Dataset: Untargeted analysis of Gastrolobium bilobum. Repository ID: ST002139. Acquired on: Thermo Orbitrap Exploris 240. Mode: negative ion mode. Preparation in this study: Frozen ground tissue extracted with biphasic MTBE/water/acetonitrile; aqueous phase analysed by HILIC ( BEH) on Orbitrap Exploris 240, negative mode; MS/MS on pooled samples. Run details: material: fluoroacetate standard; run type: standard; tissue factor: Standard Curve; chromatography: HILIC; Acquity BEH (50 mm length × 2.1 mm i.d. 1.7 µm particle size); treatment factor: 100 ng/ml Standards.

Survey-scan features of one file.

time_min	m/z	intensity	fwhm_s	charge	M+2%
0.30	146.922	1.7e5	41	-	-
0.30	216.854	1.3e5	3	-	-
0.30	117.056	9.5e4	1	-	-
0.30	244.849	7.2e4	2	-	-
0.30	216.981	6.8e4	1	-	-
0.30	227.055	5.9e4	5	-	-
0.30	201.859	4.0e4	2	-	-
0.30	208.935	3.6e4	4	-	-
0.30	174.926	3.0e4	5	-	-
0.30	134.047	2.6e4	4	-	-
0.31	212.911	2.1e5	5	-	-
0.31	185.911	1.5e5	5	-	-
0.31	230.901	5.7e4	5	-	-
0.31	257.857	5.6e4	4	-	-
0.31	328.850	5.2e4	3	-	-
0.31	227.907	3.3e4	5	-	-
0.31	316.739	3.0e4	6	-	-
0.31	360.002	2.6e4	4	-	-
0.31	173.082	7.0e4	2	-	-
0.31	121.944	5.5e4	5	-	-
0.31	202.882	5.0e4	3	-	-
0.31	284.841	4.9e4	3	-	-
0.31	338.879	3.7e4	3	-	-
0.31	223.908	2.9e4	3	-	-
0.31	138.890	2.4e4	2	-	-
0.31	301.832	2.4e4	2	-	-
0.31	334.892	2.3e4	3	-	-
0.31	159.066	1.5e5	1	-	-
0.31	348.907	1.1e5	4	1	-
0.31	128.929	5.8e4	7	-	-
0.31	118.927	2.6e4	5	-	-
0.31	186.911	2.5e4	3	-	-
0.31	258.992	1.3e5	1	-	-
0.31	280.898	4.3e4	3	-	-
0.31	213.911	3.8e4	4	-	-
0.31	244.044	3.0e4	1	-	-
0.32	310.842	3.5e4	3	-	-
0.32	132.992	3.2e4	6	-	-
0.32	196.910	2.7e4	1	-	-
0.32	137.036	1.2e5	3	-	-
0.32	355.158	1.1e5	4	-	-
0.32	221.903	1.0e5	6	-	-
0.32	242.960	7.8e4	1	-	-
0.32	97.066	5.0e4	2	-	-
0.32	399.844	3.9e4	2	-	-
0.32	126.905	3.7e4	10	-	-
0.32	234.820	3.7e4	3	-	-
0.32	94.925	2.9e4	4	-	-
0.32	192.841	2.7e4	1	-	-
0.32	379.156	2.4e4	3	-	-
0.32	180.973	5.8e4	5	-	-
0.32	328.810	5.6e4	2	-	-
0.32	248.960	5.4e4	4	-	-
0.32	330.847	4.1e4	3	-	-
0.32	188.950	3.0e4	4	-	-
0.33	102.957	7.6e4	5	-	-
0.33	272.883	4.1e4	4	-	-
0.33	57.976	3.9e4	2	-	-
0.33	236.961	3.7e4	2	-	-
0.33	216.944	3.4e4	2	-	-
0.33	325.184	2.2e5	4	1	-
0.33	356.160	3.4e4	3	-	-
0.33	289.891	3.2e4	5	-	-
0.33	97.965	2.7e4	4	-	-
0.33	297.153	1.7e5	3	1	-
0.33	383.190	1.0e5	4	-	-
0.33	247.960	5.2e4	3	-	-
0.33	272.187	2.8e4	1	-	-
0.33	118.016	2.6e4	2	-	-
0.33	339.200	7.3e4	4	1	-
0.33	183.992	3.2e4	6	-	-
0.34	237.077	3.0e4	2	-	-
0.34	177.903	4.8e4	3	-	-
0.34	327.161	4.7e4	2	-	-
0.34	318.124	3.9e4	3	-	-
0.34	145.051	3.9e4	2	-	-
0.34	410.162	3.0e4	3	-	-
0.34	156.018	2.6e4	1	-	-
0.34	216.088	2.4e4	2	-	-
0.34	171.066	3.0e4	2	-	-
0.34	172.831	2.4e4	2	-	-
0.34	265.951	2.4e4	3	-	-
0.35	305.216	4.2e4	3	-	-
0.35	396.146	3.3e4	4	-	-
0.35	234.034	2.6e4	2	-	-
0.35	199.981	2.0e5	2	-	-
0.35	277.184	6.1e4	3	-	-
0.35	282.916	3.8e4	4	-	-
0.35	394.173	2.7e4	1	-	-
0.35	187.061	2.5e4	1	-	-
0.35	197.890	2.4e4	2	-	-
0.35	183.066	6.3e4	3	-	-
0.35	291.200	5.3e4	2	-	-
0.35	238.893	4.8e4	3	-	-
0.36	214.929	2.5e5	2	-	-
0.36	249.997	1.4e5	1	-	-
0.36	71.014	7.7e4	3	-	-
0.36	255.932	6.7e4	1	-	-
0.36	129.019	2.9e4	3	-	-
0.36	189.858	6.1e4	5	-	-
